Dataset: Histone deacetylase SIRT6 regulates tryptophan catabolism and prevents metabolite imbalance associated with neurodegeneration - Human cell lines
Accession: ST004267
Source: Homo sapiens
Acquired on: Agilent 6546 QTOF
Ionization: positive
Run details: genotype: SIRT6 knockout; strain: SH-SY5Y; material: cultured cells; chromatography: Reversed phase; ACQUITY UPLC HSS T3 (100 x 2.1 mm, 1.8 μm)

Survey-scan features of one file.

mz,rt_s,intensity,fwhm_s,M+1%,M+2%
140.076,823,2.0e4,137,-,-
261.105,824,5.0e4,8,16,-
283.088,824,4.3e4,6,15,-
298.346,826,5.6e4,18,24,-
279.101,828,1.3e5,5,-,-
363.099,828,5.6e4,5,-,-
325.143,828,4.7e4,4,-,-
257.147,828,4.4e4,112,-,-
408.364,828,4.0e4,5,35,-
496.338,828,1.7e4,5,-,-
372.135,829,2.3e4,5,-,-
761.514,833,2.1e4,160,-,-
312.229,835,1.2e5,6,-,-
357.260,835,1.1e5,13,22,-
267.171,835,9.5e4,6,13,-
289.153,835,9.0e4,6,17,-
308.279,835,8.1e4,14,20,-
329.208,835,1.9e4,14,-,-
269.208,836,6.7e4,11,16,-
352.305,836,4.8e4,15,21,-
325.143,836,4.5e4,5,-,-
291.252,836,3.0e4,14,27,-
309.182,836,1.6e4,5,-,-
380.336,838,4.6e4,14,22,-
228.232,839,2.4e4,5,-,-
339.286,839,1.6e4,28,-,-
342.300,840,2.1e4,9,27,-
803.466,841,1.9e4,195,-,-
760.510,843,4.1e4,168,-,-
374.253,843,1.6e4,6,-,-
221.153,844,2.8e4,15,-,-
118.094,844,2.4e4,69,-,-
238.180,844,2.0e4,11,-,-
195.174,846,4.5e4,5,-,-
400.393,846,3.3e4,5,-,-
824.526,846,3.0e4,177,-,-
211.169,846,1.8e4,5,-,-
322.271,846,1.8e4,8,-,-
172.169,846,1.6e4,6,-,-
857.512,848,1.9e4,172,-,-
249.184,849,4.7e4,5,-,-
352.230,849,1.9e4,6,34,-
336.310,850,8.0e4,8,-,-
308.279,850,3.6e4,8,17,-
314.237,850,2.4e4,8,-,-
436.393,851,1.0e5,5,38,-
338.266,851,4.2e4,6,-,-
853.473,851,2.6e4,9,42,-
316.284,851,2.5e4,6,-,-
848.514,851,2.0e4,8,57,-
455.344,851,2.0e4,6,-,-
209.153,853,2.5e4,6,-,-
804.483,854,3.9e4,8,50,-
809.442,854,2.7e4,8,50,-
322.271,854,1.6e4,6,-,-
322.237,856,6.9e4,5,-,-
402.409,856,3.0e4,5,-,-
484.383,856,1.7e4,8,-,-
156.042,858,9.2e4,139,8,-
59.060,858,5.2e4,216,-,-
760.461,858,4.1e4,6,48,-
765.416,858,2.8e4,6,55,-
445.312,859,2.5e4,14,28,-
177.134,859,2.3e4,89,-,-
440.357,859,1.6e4,13,-,-
716.435,860,3.4e4,6,59,-
721.391,860,2.5e4,6,-,-
401.286,861,4.1e4,10,26,-
365.135,861,3.6e4,10,-,-
396.331,861,1.7e4,11,-,-
672.409,863,2.9e4,6,43,-
444.307,863,2.9e4,6,-,-
677.364,863,2.5e4,6,43,-
399.249,863,2.1e4,6,-,-
292.284,864,4.2e4,6,-,-
792.564,864,2.7e4,192,-,-
247.226,864,2.5e4,6,-,-
421.231,864,2.4e4,6,-,-
264.253,864,1.6e4,5,-,-
277.179,865,6.6e4,5,-,-
388.211,865,2.3e4,9,-,-
628.383,865,1.9e4,8,-,-
633.338,865,1.8e4,9,-,-
361.234,866,6.0e4,8,23,-
384.310,866,4.9e4,9,27,-
405.260,866,2.0e4,5,-,-
605.549,866,1.6e4,185,-,-
176.139,868,2.6e4,75,-,-
317.208,869,3.2e4,6,-,-
358.201,870,2.6e4,5,-,-
464.424,873,1.7e4,5,-,-
539.354,874,1.1e5,5,-,-
297.146,874,9.1e4,5,-,-
411.093,878,8.2e4,5,-,-
389.111,878,2.5e4,4,-,-
195.174,878,1.8e4,9,-,-
383.203,879,9.7e4,5,-,-
406.279,879,6.1e4,5,-,-
60.050,880,1.7e4,311,-,-
330.072,881,4.3e4,86,-,-
327.250,881,4.0e4,26,23,-
788.540,881,2.2e4,172,54,-
855.497,881,2.0e4,168,-,-
856.501,881,1.8e4,109,-,-
812.539,883,9.4e4,96,48,-
829.482,883,6.8e4,162,57,-
725.507,883,6.1e4,98,45,-
720.552,883,4.8e4,63,43,-
784.510,883,4.4e4,159,53,-
185.115,883,4.3e4,208,-,-
760.583,883,4.2e4,6,52,-
103.955,883,3.8e4,189,-,-
314.305,883,3.4e4,6,24,-
725.555,883,3.4e4,54,52,-
834.521,883,3.4e4,98,56,-
291.229,883,3.4e4,8,-,-
786.525,883,3.3e4,147,-,-
718.536,883,3.2e4,98,47,-
816.645,883,2.7e4,5,60,-
851.464,883,2.4e4,95,-,-
744.552,883,2.4e4,100,46,-
748.583,883,2.3e4,5,-,-
808.505,883,2.3e4,198,51,-
806.492,883,2.3e4,88,-,-
840.572,883,2.2e4,163,-,-
786.598,883,2.0e4,5,-,-
149.023,883,1.6e4,5,-,-
352.054,883,1.6e4,74,-,-
801.683,883,1.6e4,8,-,-
317.114,884,2.8e4,8,-,-
205.085,884,1.8e4,6,-,-
82.945,885,1.8e4,109,-,-
105.954,885,1.8e4,190,-,-
305.171,886,1.8e4,5,-,-
368.424,888,2.6e4,25,31,-
782.492,888,2.2e4,110,-,-
542.425,888,1.8e4,9,-,-
744.580,888,1.6e4,11,55,-
384.310,889,2.9e4,5,-,-
361.234,889,2.7e4,5,-,-
498.399,890,2.1e4,9,38,-
162.907,891,3.5e4,148,-,-
503.354,891,1.7e4,10,-,-
252.232,893,8.5e4,8,17,-
454.373,893,2.3e4,9,36,-
321.166,893,2.1e4,5,-,-
459.328,894,2.8e4,10,28,-
415.302,895,3.9e4,9,24,-
766.535,895,2.1e4,76,-,-
907.348,898,4.5e4,14,58,18
930.424,899,3.0e4,15,66,25
352.245,902,3.0e4,6,-,-
375.321,902,2.6e4,5,-,-
678.478,902,1.6e4,5,-,-
80.948,903,5.4e4,112,-,-
697.476,903,1.6e4,109,-,-
137.071,903,1.6e4,155,-,-
283.224,904,5.0e4,6,14,-
747.490,904,2.6e4,110,46,-
414.182,904,2.3e4,5,-,-
634.452,904,2.0e4,8,-,-
639.406,904,1.7e4,5,-,-
700.556,905,2.5e4,9,43,-
378.263,907,1.1e5,10,27,-
355.187,907,5.2e4,10,28,-
590.425,907,2.2e4,8,-,-
333.205,907,1.7e4,9,-,-
319.224,907,1.7e4,55,-,-
371.276,909,2.7e4,10,28,-
546.400,909,2.2e4,8,-,-
551.353,909,2.0e4,6,-,-
402.285,909,2.0e4,6,-,-
507.328,912,3.1e4,5,30,-
352.245,913,3.0e4,6,-,-
463.302,913,3.0e4,5,-,-
375.321,913,2.5e4,6,-,-
419.276,913,1.7e4,6,-,-
952.576,915,2.4e4,8,66,-
957.531,917,1.9e4,8,72,-
913.505,918,2.8e4,9,70,-
441.188,919,1.0e5,5,26,-
403.232,919,7.3e4,5,-,-
908.550,919,4.1e4,9,68,-
399.271,919,1.6e4,14,-,-
864.524,920,4.2e4,8,55,20
869.479,920,3.7e4,8,52,19
825.453,923,3.8e4,8,60,21
820.498,923,3.7e4,8,56,18
732.545,923,3.3e4,13,47,-
656.529,923,3.0e4,9,52,-
737.500,924,2.6e4,13,47,-
443.297,924,1.7e4,15,-,-
781.426,925,3.6e4,9,48,-
776.472,925,3.3e4,9,53,-
716.550,925,1.7e4,16,-,-
688.519,927,9.7e4,11,36,-
693.474,927,6.7e4,11,34,10
737.401,927,2.8e4,8,45,-
732.445,927,2.2e4,8,57,-
931.734,927,1.8e4,140,62,-
701.408,927,1.8e4,83,-,-
200.200,928,2.6e4,6,-,-
649.448,929,1.1e5,13,38,10
672.524,929,3.2e4,13,38,-
665.422,929,2.6e4,13,35,-
693.375,929,2.1e4,8,49,-
337.143,929,2.1e4,8,-,-
628.498,932,5.6e4,13,35,9
173.078,932,4.7e4,158,-,-
621.396,932,3.4e4,13,35,-
577.370,934,5.2e4,11,33,13
354.276,934,2.6e4,6,-,-
363.250,934,2.1e4,10,-,-
584.472,935,8.2e4,14,38,9
320.315,937,3.6e4,11,-,-
533.344,938,5.5e4,11,25,13
489.318,939,5.9e4,11,24,12
612.503,939,4.5e4,9,35,16
309.203,939,2.3e4,5,-,-
445.291,940,3.9e4,13,26,-
151.096,940,1.8e4,15,-,-
363.310,942,4.5e4,13,-,-
401.265,942,4.0e4,11,23,12
485.111,945,8.4e4,5,47,33
508.187,945,4.3e4,5,-,-
501.086,945,2.4e4,5,-,-
649.122,948,3.5e4,9,59,48
429.260,948,2.6e4,6,-,-
452.336,948,1.9e4,6,-,-
656.225,949,6.4e4,8,57,43
633.148,949,6.2e4,8,57,38
628.193,949,2.3e4,8,57,47
336.310,953,1.4e5,6,22,-
320.315,953,7.5e4,5,18,-
292.284,953,4.1e4,5,-,-
357.239,953,3.7e4,6,-,-
275.258,953,2.6e4,6,-,-
319.284,953,2.5e4,8,-,-
313.213,953,2.0e4,6,-,-
568.477,954,5.8e4,8,33,-
457.312,955,2.2e4,16,33,-
573.432,955,2.2e4,9,35,-
415.041,955,2.0e4,9,-,-
501.339,955,1.6e4,16,37,-
283.093,957,1.8e4,168,-,-
682.361,958,2.9e4,5,-,-
450.320,959,2.3e4,6,34,-
427.245,959,2.1e4,6,-,-
659.285,959,2.1e4,5,-,-
790.586,960,1.8e4,16,-,-
413.286,962,2.0e4,20,-,-
680.478,962,1.7e4,113,54,-
746.561,963,5.4e4,16,41,-
751.516,964,3.3e4,16,44,-
702.535,965,1.3e5,15,47,14
685.434,965,7.7e4,118,45,-
730.566,965,1.8e4,18,69,-
707.490,967,8.2e4,15,-,-
524.451,970,6.0e4,8,39,-
616.488,970,3.0e4,16,-,-
529.406,970,3.0e4,8,38,-
505.349,972,1.2e5,8,36,7
456.367,972,1.2e5,8,32,6
500.393,972,7.7e4,8,30,9
549.374,972,2.4e4,6,47,-
544.420,972,2.1e4,8,40,-
636.415,972,1.9e4,16,-,-
484.399,973,1.4e5,5,31,-
396.347,973,1.1e5,8,32,-
368.315,973,9.6e4,8,27,-
433.271,973,7.4e4,6,27,10
572.462,973,4.1e4,16,23,-
389.245,973,3.7e4,8,30,-
477.297,973,1.8e4,6,-,-
351.288,973,1.8e4,8,-,-
723.464,974,2.4e4,16,41,-
664.467,977,5.9e4,15,-,-
679.438,977,4.2e4,15,38,-
686.540,977,3.1e4,15,-,-
660.514,977,2.3e4,16,-,-
356.285,978,1.4e5,18,-,-
311.255,978,1.3e5,16,23,-
395.355,978,1.2e5,16,-,-
467.413,978,1.2e5,16,-,-
415.281,978,6.9e4,16,27,-
377.326,978,6.1e4,16,24,-
334.331,978,4.0e4,15,22,-
333.299,978,3.3e4,18,-,-
151.096,978,2.3e4,16,-,-
380.363,978,1.7e4,15,-,-
615.486,979,1.4e5,15,-,-
635.412,979,6.1e4,15,-,-
642.514,979,5.4e4,15,40,-
598.487,982,8.7e4,16,35,10
591.385,982,7.8e4,16,31,13
470.326,982,1.6e4,5,-,-
547.360,983,8.8e4,16,31,-
503.333,985,9.8e4,16,34,11
379.360,987,1.0e5,18,-,-
459.307,987,7.6e4,16,25,12
371.255,987,4.7e4,16,28,-
357.287,987,2.4e4,18,-,-
468.415,987,2.1e4,16,-,-
610.183,987,2.1e4,80,-,-
450.414,987,2.0e4,18,34,-
406.388,987,1.9e4,19,-,-
480.425,988,5.8e4,9,33,-
485.380,988,4.3e4,8,27,-
508.456,988,2.1e4,8,38,-
687.566,989,2.5e4,112,58,-
425.286,990,4.8e4,6,-,-
417.296,990,4.5e4,6,25,-
461.322,990,4.1e4,6,28,-
440.374,990,3.8e4,5,-,-
913.742,990,2.3e4,110,55,-
448.362,990,2.1e4,5,-,-
885.711,990,2.1e4,112,-,-
935.729,990,1.7e4,103,54,-
887.727,990,1.7e4,113,-,-
702.212,990,1.7e4,10,73,64
889.745,992,9.6e4,124,56,21
841.687,992,6.6e4,109,54,-
941.776,992,5.8e4,123,63,25
730.243,992,4.6e4,8,62,47
867.703,992,4.3e4,96,58,-
707.167,992,3.8e4,10,68,50
909.713,992,3.3e4,99,54,-
911.727,992,3.3e4,107,59,-
937.744,992,2.4e4,93,58,-
723.141,992,1.8e4,10,-,-
373.270,993,3.0e4,6,-,-
869.716,993,2.3e4,108,54,23
883.693,993,1.9e4,112,-,-
548.466,993,1.7e4,26,47,-
881.682,993,1.6e4,99,56,-
270.221,994,4.3e4,5,-,-
391.283,999,7.4e4,8,26,-
803.541,999,2.8e4,6,56,-
464.372,1000,4.1e4,9,34,-
429.239,1000,3.4e4,9,27,-
270.279,1006,5.1e4,5,-,-
129.987,1007,6.8e4,114,-,-
64.021,1007,3.6e4,31,-,-
441.354,1007,3.2e4,8,30,-
464.430,1007,2.4e4,8,36,-
393.297,1009,1.3e5,8,24,-
416.373,1009,5.5e4,8,31,-
760.577,1009,2.0e4,21,49,-
326.876,1009,1.6e4,100,-,-
716.550,1013,4.8e4,21,43,16
672.524,1014,9.3e4,21,37,12
559.130,1014,6.7e4,5,51,34
582.206,1014,6.3e4,5,56,38
265.962,1014,2.5e4,105,-,-
575.104,1014,2.2e4,5,47,-
693.454,1014,2.0e4,21,41,-
554.174,1014,1.9e4,5,-,-
677.480,1016,6.2e4,21,39,10
633.453,1017,9.4e4,20,40,11
649.428,1017,2.5e4,20,47,-
605.401,1019,3.6e4,20,41,13
561.376,1021,4.0e4,14,35,16
325.271,1022,6.5e4,13,18,-
517.349,1022,4.7e4,11,35,12
473.323,1022,3.9e4,10,27,15
429.297,1022,3.1e4,13,30,-
464.430,1022,3.1e4,13,31,-
385.271,1022,2.3e4,10,21,-
391.341,1022,1.8e4,10,-,-
186.221,1026,4.1e4,149,19,-
721.506,1026,4.0e4,40,-,-
744.582,1026,1.6e4,21,64,-
736.541,1027,1.2e5,33,50,15
763.516,1028,2.8e4,25,52,-
700.556,1029,4.5e4,15,39,-
656.529,1031,1.0e5,10,43,11
420.404,1031,6.0e4,16,28,-
130.159,1033,1.3e5,195,11,-
171.185,1033,7.3e4,34,13,-
511.439,1033,4.9e4,16,-,-
516.425,1033,3.4e4,9,41,-
638.214,1033,1.7e4,28,63,-
306.169,1034,5.4e4,21,22,-
642.514,1034,3.5e4,14,41,-
196.154,1034,2.7e4,14,-,-
768.669,1034,2.4e4,10,54,-
732.222,1034,1.8e4,9,-,-
118.122,1034,1.7e4,28,-,-
265.084,1034,1.6e4,11,-,-
890.778,1036,1.3e5,10,60,-
710.643,1036,1.1e5,11,55,23
964.851,1036,1.1e5,9,66,30
59.060,1036,1.1e5,13,-,-
554.461,1036,9.0e4,16,36,9
934.803,1036,8.5e4,10,58,-
892.792,1036,8.3e4,10,53,21
348.346,1036,7.6e4,10,21,-
932.788,1036,7.2e4,10,66,-
240.180,1036,6.4e4,15,12,-
936.818,1036,5.7e4,10,58,-
